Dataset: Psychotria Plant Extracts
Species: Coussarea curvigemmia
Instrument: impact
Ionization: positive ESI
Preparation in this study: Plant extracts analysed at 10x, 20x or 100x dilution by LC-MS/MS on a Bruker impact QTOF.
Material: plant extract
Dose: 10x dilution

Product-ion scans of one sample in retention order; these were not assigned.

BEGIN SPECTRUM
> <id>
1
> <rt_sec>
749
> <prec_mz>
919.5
#mass intensity
110.1 17
129.1 12
134.6 15
159.0 22
210.1 12
229.9 16
238.0 17
238.9 12
259.1 12
283.2 17
285.6 17
294.9 12
315.1 13
318.9 13
331.0 14
341.9 13
375.3 14
405.1 15
452.0 17
453.9 17
457.4 13
464.2 17
467.2 16
474.0 13
564.9 13
566.0 18
567.0 13
613.2 15
663.3 35
678.0 20
679.0 14
758.5 15
763.3 14
790.0 29
919.5 100
919.6 14
END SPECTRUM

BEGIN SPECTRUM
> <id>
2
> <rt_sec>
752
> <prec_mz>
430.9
#mass intensity
110.7 3
115.0 3
120.0 4
137.1 3
141.0 4
155.0 4
159.0 14
161.0 4
179.6 3
212.8 3
219.1 3
227.0 6
245.5 3
248.2 3
249.7 3
269.3 3
306.9 3
311.3 7
312.9 3
314.9 3
323.3 4
331.2 4
337.7 5
347.0 3
352.5 3
362.1 4
362.1 4
370.9 3
371.8 3
388.1 3
390.3 4
405.2 5
429.3 100
430.5 3
431.3 8
431.3 8
END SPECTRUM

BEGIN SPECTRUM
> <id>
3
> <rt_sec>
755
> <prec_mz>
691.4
#mass intensity
107.1 6
122.1 6
125.4 6
135.1 6
137.1 6
173.1 8
179.2 5
181.1 7
226.9 6
244.1 5
245.1 7
246.1 6
257.1 5
259.1 6
261.1 8
285.1 6
287.1 8
288.1 12
289.1 11
309.2 7
315.1 19
326.2 5
335.2 6
347.1 6
413.2 12
424.1 6
441.2 6
473.3 6
502.2 6
519.3 20
541.2 6
563.2 7
688.9 8
691.4 100
691.5 6
691.7 7
END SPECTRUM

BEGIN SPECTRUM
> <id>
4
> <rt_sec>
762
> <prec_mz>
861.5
#mass intensity
106.1 9
107.1 10
109.1 8
119.1 9
154.1 8
154.3 9
161.1 11
227.0 15
286.1 9
301.1 9
306.9 9
323.2 9
355.7 8
358.7 9
365.2 10
371.2 9
372.2 14
387.2 8
439.2 9
456.8 10
469.9 9
515.4 8
519.3 14
520.3 17
529.4 9
583.3 19
584.3 18
589.5 9
633.4 8
656.4 8
701.4 8
763.4 8
785.2 9
791.4 11
858.5 9
861.5 100
END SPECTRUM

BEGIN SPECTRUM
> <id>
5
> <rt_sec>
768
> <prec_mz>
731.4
#mass intensity
127.0 9
135.1 8
135.1 17
153.9 8
159.0 11
159.1 10
161.1 9
173.1 8
184.1 11
231.1 10
243.0 10
243.1 7
247.1 8
252.9 11
257.2 8
259.1 8
265.2 10
286.1 7
311.3 9
323.2 8
358.1 10
385.2 9
390.2 9
446.3 8
453.2 29
454.2 12
471.2 8
502.8 9
512.4 9
519.3 18
520.3 13
556.9 10
643.3 8
680.7 9
728.0 8
731.4 100
END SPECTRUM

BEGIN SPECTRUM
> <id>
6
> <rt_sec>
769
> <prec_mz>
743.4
#mass intensity
129.1 7
130.0 7
143.1 12
145.1 8
159.0 7
161.1 8
169.0 7
176.0 6
186.1 7
196.1 6
227.0 12
229.1 8
255.2 6
266.0 8
271.0 7
281.1 9
281.2 6
311.9 6
314.1 7
335.3 10
344.5 7
345.2 7
377.1 9
465.2 24
466.2 8
477.3 7
488.8 8
519.3 21
548.2 7
556.3 10
574.8 6
582.2 6
683.6 6
689.4 10
741.5 10
743.4 100
END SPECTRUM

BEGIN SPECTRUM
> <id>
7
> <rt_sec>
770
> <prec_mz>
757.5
#mass intensity
103.0 6
107.6 8
156.2 7
159.0 7
176.1 8
183.1 7
185.0 7
193.1 8
217.0 9
227.0 7
235.1 6
243.1 7
259.1 8
265.1 7
283.2 10
284.2 9
291.1 6
339.2 9
341.9 7
343.2 7
361.1 9
362.9 6
469.2 9
479.2 10
483.2 7
497.3 16
501.2 21
502.2 11
519.3 10
573.2 8
597.5 8
655.7 7
693.4 6
701.4 6
723.6 7
757.5 100
END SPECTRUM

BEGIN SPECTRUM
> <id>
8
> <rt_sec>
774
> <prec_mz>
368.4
#mass intensity
152.0 10
152.1 12
163.3 9
184.9 8
221.1 12
245.0 8
284.2 9
324.3 13
325.3 8
328.1 9
365.5 12
368.4 100
368.7 5
END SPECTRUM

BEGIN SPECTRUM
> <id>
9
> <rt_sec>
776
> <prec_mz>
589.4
#mass intensity
149.0 6
151.4 8
162.8 5
164.1 6
171.7 8
180.1 6
184.9 5
257.8 6
285.0 6
304.3 15
305.3 25
306.3 9
311.2 7
325.2 5
341.3 5
388.2 5
411.4 5
423.0 5
443.2 5
471.4 6
480.7 5
485.6 5
501.3 6
508.9 5
516.5 5
525.3 5
545.4 4
549.2 5
554.4 10
555.9 7
556.4 6
575.5 5
587.6 17
587.7 6
589.4 100
589.6 7
END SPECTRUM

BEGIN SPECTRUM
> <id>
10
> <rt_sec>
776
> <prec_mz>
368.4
#mass intensity
130.1 10
144.6 8
184.9 8
291.8 8
300.4 8
338.2 8
352.4 8
368.4 100
368.5 12
END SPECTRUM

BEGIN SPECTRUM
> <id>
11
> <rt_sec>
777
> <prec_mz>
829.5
#mass intensity
129.1 8
145.1 7
182.1 8
201.0 8
203.1 9
227.0 16
252.9 7
261.2 7
309.1 8
321.2 7
335.2 9
339.2 9
355.2 13
425.1 8
439.2 9
441.2 8
453.2 13
473.3 9
475.4 9
479.2 8
481.3 7
503.9 8
519.2 7
519.3 19
551.3 22
555.4 8
576.8 7
634.2 9
648.5 9
667.5 13
709.5 7
717.4 8
723.0 8
731.4 12
829.2 9
829.5 100
END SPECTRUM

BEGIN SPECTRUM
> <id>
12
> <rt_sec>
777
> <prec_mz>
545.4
#mass intensity
265.1 9
301.2 9
337.2 8
499.3 7
501.0 8
511.3 14
543.1 10
543.4 5
545.1 7
545.4 100
END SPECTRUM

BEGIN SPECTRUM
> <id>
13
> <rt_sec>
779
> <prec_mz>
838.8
#mass intensity
130.0 7
159.0 32
227.0 100
228.0 23
229.2 6
242.9 7
294.9 21
315.2 6
346.9 7
356.2 6
361.2 6
362.9 34
366.4 6
375.5 7
430.9 18
431.9 6
433.2 6
461.8 6
497.3 6
502.4 6
506.2 6
540.4 7
559.5 6
563.5 6
565.3 7
569.4 8
667.6 6
760.0 9
771.5 6
774.0 6
803.0 7
804.5 6
805.0 6
806.6 9
808.0 6
838.5 7
END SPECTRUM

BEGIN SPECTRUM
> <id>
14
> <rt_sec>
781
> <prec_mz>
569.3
#mass intensity
103.9 3
111.0 3
144.1 3
145.9 3
157.1 3
157.7 2
159.0 4
159.0 4
167.9 3
185.2 2
216.0 3
227.0 7
230.9 3
264.6 4
273.2 3
275.0 4
287.0 3
301.4 3
311.5 3
318.3 4
352.8 3
416.0 3
416.9 2
443.0 3
456.9 3
492.5 2
493.7 2
496.2 2
497.2 2
501.3 100
502.2 2
502.3 34
503.3 13
504.2 3
505.4 2
519.3 2
END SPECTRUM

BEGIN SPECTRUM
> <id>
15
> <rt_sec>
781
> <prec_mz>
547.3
#mass intensity
131.0 3
155.0 2
238.8 2
267.2 2
298.3 3
311.2 2
319.2 2
379.2 2
395.8 2
405.7 2
407.6 2
413.3 2
443.3 2
477.4 2
483.3 4
495.3 2
500.3 2
501.3 100
501.5 2
502.3 2
502.3 54
502.6 2
503.3 10
504.0 3
504.3 2
505.1 2
507.1 2
510.8 3
519.3 2
520.3 2
542.4 2
545.4 1
547.4 3
547.5 3
END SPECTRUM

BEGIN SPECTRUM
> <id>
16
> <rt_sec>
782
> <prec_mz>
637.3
#mass intensity
146.9 7
159.0 35
163.8 11
212.9 10
226.9 69
229.0 9
261.1 12
283.3 11
293.3 7
298.3 10
311.3 11
312.3 8
331.1 8
412.2 8
413.6 9
432.4 9
474.5 9
500.4 8
501.2 7
501.3 100
502.3 43
503.3 16
505.5 7
567.4 8
569.3 5
618.4 9
620.6 7
634.4 9
635.4 7
635.5 8
637.5 11
END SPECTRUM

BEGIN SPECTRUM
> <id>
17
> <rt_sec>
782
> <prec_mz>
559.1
#mass intensity
124.0 4
141.0 4
146.9 4
159.0 4
218.9 4
227.0 4
233.1 3
278.2 4
302.1 5
332.3 4
380.8 5
382.2 4
404.7 4
455.2 5
462.3 5
490.5 4
501.3 5
516.8 5
535.3 4
551.3 6
554.1 4
557.2 4
559.1 100
559.4 4
559.4 2
559.5 7
END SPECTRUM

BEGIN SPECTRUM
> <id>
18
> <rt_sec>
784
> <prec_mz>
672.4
#mass intensity
135.0 2
151.7 2
158.9 2
159.0 4
226.8 2
227.0 8
266.0 7
284.3 3
286.0 2
291.2 2
346.4 2
362.9 4
433.1 2
468.4 2
475.3 2
488.8 2
495.3 2
509.2 2
523.4 2
524.8 2
533.3 2
576.9 2
592.9 2
595.9 2
625.5 2
636.9 2
641.1 2
642.4 2
643.4 2
649.1 3
654.1 2
669.5 4
669.6 2
670.5 3
672.1 2
672.4 100
END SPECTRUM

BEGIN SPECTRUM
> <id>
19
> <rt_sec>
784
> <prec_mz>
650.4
#mass intensity
159.0 5
188.6 3
199.1 3
222.2 2
227.0 5
227.0 2
242.9 2
304.1 2
308.3 2
348.8 2
380.9 2
388.2 2
419.2 2
438.6 2
439.3 2
446.9 2
489.8 2
490.4 2
537.3 2
575.0 3
583.2 2
590.5 2
630.1 2
637.8 3
638.6 2
647.5 2
648.4 2
648.5 2
648.5 2
648.8 2
650.1 2
650.3 2
650.4 100
650.6 3
650.7 3
650.8 2
END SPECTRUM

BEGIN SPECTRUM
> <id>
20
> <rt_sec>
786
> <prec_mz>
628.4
#mass intensity
99.7 2
133.1 2
144.6 2
173.1 2
182.0 2
188.1 2
201.0 2
227.0 2
290.1 2
306.5 2
347.5 2
357.1 2
389.3 2
421.2 2
436.3 2
454.2 2
471.7 2
491.3 2
492.2 2
516.7 2
592.3 2
593.5 2
597.9 2
608.7 2
614.4 2
623.6 2
624.5 2
626.5 2
628.4 100
628.6 2
628.8 2
END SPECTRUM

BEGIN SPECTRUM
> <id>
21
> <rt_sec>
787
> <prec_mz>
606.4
#mass intensity
130.0 2
147.1 1
159.0 2
191.0 3
201.0 2
227.0 1
239.1 2
240.1 2
266.0 2
267.0 2
270.0 2
277.2 1
281.1 2
285.0 3
299.1 2
355.1 3
401.0 2
437.2 2
441.8 1
495.3 2
535.8 2
546.1 1
552.0 2
564.3 2
565.1 1
573.4 1
585.1 2
585.3 1
603.4 3
604.4 2
604.5 4
604.5 1
606.2 2
606.2 1
606.3 1
606.4 100
END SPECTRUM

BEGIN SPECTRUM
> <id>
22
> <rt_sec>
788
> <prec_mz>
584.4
#mass intensity
133.1 1
225.1 1
225.8 1
228.0 1
242.9 1
243.1 1
261.8 1
264.9 1
301.2 1
311.3 1
321.2 1
374.3 1
396.2 1
402.3 1
500.0 1
515.3 3
516.4 1
520.1 1
561.6 1
569.5 1
581.5 1
582.9 1
584.2 2
584.4 100
584.5 1
584.6 1
584.7 1
584.7 1
END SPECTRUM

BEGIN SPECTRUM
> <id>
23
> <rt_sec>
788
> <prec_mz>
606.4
#mass intensity
108.5 4
149.0 4
159.0 17
167.1 5
188.1 5
198.0 10
201.0 6
217.2 6
226.9 11
282.3 4
293.1 4
294.9 6
339.0 4
343.3 5
355.1 10
387.2 5
422.2 5
439.4 6
442.3 6
481.3 5
483.8 6
489.3 5
536.4 4
537.4 4
549.3 6
557.5 4
574.4 6
586.5 4
603.4 37
603.9 5
604.4 7
604.4 22
606.4 100
606.5 4
606.6 7
606.8 5
END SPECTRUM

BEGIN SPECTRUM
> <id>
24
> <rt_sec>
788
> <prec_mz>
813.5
#mass intensity
101.0 6
112.2 6
127.0 6
129.1 7
130.1 5
135.1 5
148.1 5
161.1 6
171.1 6
193.2 6
195.1 6
201.0 5
228.2 6
237.1 6
241.1 6
243.1 6
255.1 6
259.2 7
302.2 6
357.2 6
363.3 6
388.9 7
413.2 6
413.3 6
437.2 5
459.1 6
467.3 7
519.3 32
520.3 10
535.3 27
578.3 9
647.5 6
677.4 5
779.1 6
797.5 7
813.5 100
END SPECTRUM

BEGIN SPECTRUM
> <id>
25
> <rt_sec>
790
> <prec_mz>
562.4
#mass intensity
159.0 3
187.0 1
198.1 1
226.9 2
246.9 2
290.1 1
318.7 2
359.1 2
385.2 2
433.0 2
447.1 1
454.6 2
456.2 1
457.2 2
502.0 1
515.3 9
516.4 6
517.4 1
531.4 2
544.3 2
544.4 1
556.4 2
559.4 11
559.5 4
559.6 2
560.1 2
560.4 6
560.5 2
562.1 2
562.2 1
562.3 2
562.4 100
562.5 2
562.6 2
562.7 2
END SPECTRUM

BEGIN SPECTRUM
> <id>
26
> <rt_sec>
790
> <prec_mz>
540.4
#mass intensity
102.3 1
111.0 1
130.0 1
133.1 1
140.0 1
144.1 1
155.6 1
166.1 1
188.1 1
189.0 1
210.1 1
216.2 1
252.9 1
362.1 1
396.3 1
466.3 1
481.3 1
488.2 1
491.6 1
532.0 1
534.2 1
537.4 1
538.4 1
540.1 1
540.2 1
540.2 1
540.4 100
540.4 1
540.6 1
END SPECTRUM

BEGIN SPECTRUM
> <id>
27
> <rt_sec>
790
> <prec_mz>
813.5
#mass intensity
117.8 7
149.1 7
183.0 8
201.0 9
227.0 11
242.9 6
243.1 14
252.9 7
287.4 8
294.9 8
299.2 7
302.2 7
316.1 7
324.6 7
334.2 6
336.3 7
336.9 7
373.2 10
400.0 6
430.9 7
430.9 7
497.3 6
515.3 6
519.3 29
520.3 7
535.3 31
536.3 15
562.9 7
619.9 6
642.4 7
744.4 8
788.2 7
789.0 8
813.5 100
813.6 10
813.9 7
END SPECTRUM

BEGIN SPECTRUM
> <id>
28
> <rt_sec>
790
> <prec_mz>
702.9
#mass intensity
106.2 5
137.1 8
141.0 6
155.6 6
159.0 41
186.7 6
190.8 6
223.7 5
227.0 100
228.0 5
266.0 5
292.3 6
309.2 5
313.3 7
321.2 5
327.2 6
362.9 11
365.2 6
396.2 5
429.3 5
430.9 5
431.0 5
437.2 8
456.9 6
497.3 9
501.3 5
562.4 5
670.0 9
670.5 6
671.9 6
683.8 7
698.4 8
699.3 7
701.2 5
702.5 5
END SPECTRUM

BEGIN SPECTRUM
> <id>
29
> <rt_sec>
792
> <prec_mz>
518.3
#mass intensity
147.7 2
159.0 2
177.0 2
181.0 1
240.5 2
251.2 1
291.9 1
298.7 1
315.6 1
320.1 1
327.0 1
346.3 1
372.2 1
383.2 3
385.2 5
430.7 1
449.2 4
462.3 1
471.3 1
475.9 1
477.3 2
478.3 1
504.0 1
505.3 1
515.4 5
516.4 2
516.8 1
518.3 100
518.5 1
518.6 1
END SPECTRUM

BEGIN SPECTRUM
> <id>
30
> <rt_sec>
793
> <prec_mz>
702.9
#mass intensity
101.3 6
144.0 5
159.0 26
160.0 6
161.0 6
187.8 5
225.4 5
226.3 7
226.9 100
228.0 13
252.9 6
266.0 9
294.9 6
295.9 5
299.1 5
315.9 5
327.2 7
335.2 8
362.9 7
371.2 6
378.2 7
383.2 5
390.3 5
434.2 5
453.2 6
476.3 5
491.4 5
502.3 6
598.9 7
635.3 6
636.8 5
672.4 5
693.9 6
699.6 6
700.7 7
702.5 6
END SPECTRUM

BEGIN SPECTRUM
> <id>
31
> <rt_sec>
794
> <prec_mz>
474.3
#mass intensity
133.0 3
135.0 3
205.1 3
271.0 2
337.2 3
339.2 2
340.3 2
350.0 2
360.3 2
371.2 3
409.3 2
415.3 2
419.2 3
426.3 2
436.1 3
449.9 3
462.8 2
472.3 4
472.3 2
472.4 6
472.5 3
474.1 3
474.3 100
474.6 2
END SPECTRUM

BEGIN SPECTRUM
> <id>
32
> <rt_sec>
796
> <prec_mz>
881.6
#mass intensity
130.0 7
159.0 9
201.0 8
218.9 8
227.0 46
229.0 12
266.0 7
291.0 7
297.0 7
299.1 7
310.0 7
311.0 10
337.8 8
349.1 8
362.9 7
380.2 7
386.2 7
388.3 8
388.9 7
403.9 9
404.9 10
450.9 8
473.9 7
474.9 7
475.8 8
479.2 7
565.1 7
578.7 8
717.3 7
770.0 8
811.5 8
863.8 8
876.2 8
878.6 8
879.6 8
881.6 100
END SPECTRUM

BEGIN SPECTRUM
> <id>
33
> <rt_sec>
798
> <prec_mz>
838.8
#mass intensity
97.5 6
99.9 5
100.1 5
158.9 6
159.0 31
159.0 6
164.4 5
188.8 5
212.7 6
226.9 5
227.0 100
228.0 10
238.1 7
273.7 6
294.9 11
297.0 6
330.2 6
362.9 23
363.9 5
379.2 6
430.3 6
430.9 30
431.9 5
501.3 5
543.9 5
562.8 5
587.2 7
607.9 5
634.9 6
638.7 5
657.9 6
730.8 5
828.8 6
831.1 5
838.6 8
839.2 13
END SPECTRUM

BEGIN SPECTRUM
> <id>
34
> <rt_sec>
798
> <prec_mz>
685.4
#mass intensity
95.9 4
111.9 5
140.9 4
159.0 5
162.9 5
163.9 5
184.9 4
199.0 4
219.7 5
227.0 4
263.9 5
270.0 4
297.3 4
311.0 4
311.3 5
312.9 4
345.0 6
352.9 8
355.1 5
362.9 4
402.9 5
413.2 4
431.9 4
446.8 4
469.9 5
482.2 6
511.8 5
534.6 4
552.0 5
558.5 5
624.5 4
648.5 5
683.1 5
683.5 5
685.4 100
685.5 4
END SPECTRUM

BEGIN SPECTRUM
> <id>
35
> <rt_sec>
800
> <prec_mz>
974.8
#mass intensity
106.7 6
114.2 8
135.0 7
159.0 18
165.2 6
227.0 100
228.0 7
229.0 8
294.9 9
295.1 7
362.9 26
366.9 6
405.2 6
428.2 6
430.9 49
431.9 14
434.9 7
465.2 6
471.4 7
491.2 6
497.2 6
499.0 6
524.9 6
547.2 7
587.2 6
651.3 6
667.6 6
688.1 6
702.9 11
717.0 7
769.8 6
770.9 6
771.9 6
810.8 8
842.9 7
843.4 7
END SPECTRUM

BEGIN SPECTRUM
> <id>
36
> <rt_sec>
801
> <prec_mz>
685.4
#mass intensity
109.1 4
198.0 5
209.9 3
226.9 4
228.0 3
297.3 4
300.9 4
310.2 5
311.5 3
358.5 5
366.8 5
366.9 3
367.7 4
401.9 4
413.2 4
429.3 5
441.3 4
451.9 4
461.9 4
462.2 3
481.8 4
483.1 4
495.5 5
499.3 4
500.4 4
509.4 4
547.4 5
548.9 4
616.0 6
616.1 4
655.2 4
675.5 4
683.6 4
683.7 4
683.9 4
685.4 100
END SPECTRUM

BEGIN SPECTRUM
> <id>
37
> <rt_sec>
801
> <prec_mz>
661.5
#mass intensity
119.0 7
121.0 8
159.0 8
162.9 6
164.9 6
184.9 9
216.9 7
227.0 9
230.9 8
277.9 6
298.9 11
299.9 7
312.3 6
325.2 6
327.1 7
345.2 6
352.8 6
383.1 6
384.1 6
388.3 7
406.2 6
406.2 6
439.2 8
462.8 7
482.3 6
495.3 8
496.1 7
496.3 10
551.3 6
552.3 6
615.4 11
630.4 6
639.4 9
657.7 7
661.5 100
661.6 7
END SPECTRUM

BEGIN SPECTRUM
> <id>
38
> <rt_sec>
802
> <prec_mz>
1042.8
#mass intensity
159.0 12
161.0 9
182.0 7
189.1 9
227.0 100
228.0 8
233.3 9
242.9 7
248.7 7
285.1 7
294.9 17
295.2 8
347.1 9
362.9 76
366.9 8
371.1 7
381.2 7
427.2 7
429.3 9
430.9 63
481.8 8
495.8 8
498.9 7
502.9 14
526.4 8
566.9 13
567.4 10
587.2 8
634.9 10
685.4 11
686.4 10
702.9 7
741.6 7
770.9 9
788.7 8
897.8 7
END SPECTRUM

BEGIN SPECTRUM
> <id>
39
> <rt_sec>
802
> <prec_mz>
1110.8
#mass intensity
159.0 21
210.9 10
218.3 9
227.0 100
229.0 8
271.0 9
294.9 31
336.9 9
362.9 43
363.9 20
377.2 9
422.4 9
427.2 9
429.4 9
430.9 38
432.9 8
448.0 9
498.8 10
498.9 22
542.9 8
553.4 8
566.9 36
569.9 8
631.2 8
634.9 7
637.2 9
639.9 7
685.4 10
702.9 19
710.8 8
769.8 8
770.9 8
838.8 10
1031.7 9
1082.3 11
1105.8 8
END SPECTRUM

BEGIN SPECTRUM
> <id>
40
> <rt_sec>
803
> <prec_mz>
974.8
#mass intensity
127.8 10
129.0 7
133.9 9
141.1 8
159.0 60
160.6 9
202.1 7
227.0 100
228.9 9
260.6 7
287.1 8
293.0 7
294.9 13
299.0 9
301.2 10
317.2 14
360.9 7
362.9 27
385.2 8
390.0 9
430.9 46
432.4 7
432.9 8
450.7 7
461.2 7
465.2 8
469.9 9
498.9 20
565.2 9
566.9 14
634.9 9
702.9 10
769.5 7
769.6 7
952.8 7
974.6 7
END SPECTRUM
